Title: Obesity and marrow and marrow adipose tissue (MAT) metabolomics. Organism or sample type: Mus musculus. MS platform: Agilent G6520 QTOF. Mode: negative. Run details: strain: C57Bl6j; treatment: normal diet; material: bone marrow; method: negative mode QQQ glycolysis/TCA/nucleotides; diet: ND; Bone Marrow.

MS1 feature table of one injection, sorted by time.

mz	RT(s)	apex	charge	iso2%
694.989	733	2.3e3	1	-
494.042	733	2.3e3	-	-
539.972	733	2.1e3	-	-
886.006	733	1.3e3	-	-
903.468	734	5.0e3	2	-
538.007	734	4.5e3	-	-
709.003	734	2.5e3	-	-
480.027	734	2.2e3	-	-
458.045	734	2.2e3	-	-
724.980	734	1.5e3	-	-
907.986	734	1.3e3	1	-
729.024	734	1.3e3	1	-
579.991	734	1.2e3	-	-
362.971	735	5.0e3	1	-
517.990	735	3.2e3	1	-
514.067	735	2.5e3	-	-
340.026	735	1.9e3	-	-
496.005	735	1.5e3	-	-
746.964	735	1.4e3	-	-
707.041	735	1.4e3	-	-
723.017	735	1.3e3	1	-
303.234	735	1.1e3	-	-
209.980	735	1.1e3	-	-
532.002	736	3.5e3	1	-
420.945	736	2.0e3	-	-
536.048	736	1.4e3	-	-
959.525	736	1.3e3	2	-
710.975	736	1.3e3	-	-
687.021	736	1.2e3	-	-
595.968	737	2.2e3	-	-
510.019	737	1.6e3	-	-
326.010	737	1.1e3	-	-
569.962	737	1.1e3	-	-
553.984	738	3.1e3	-	-
611.948	738	1.9e3	-	-
745.000	738	1.4e3	-	-
378.967	738	1.2e3	-	-
478.910	739	1.2e3	-	-
418.965	740	3.5e3	1	-
436.935	740	1.3e3	-	-
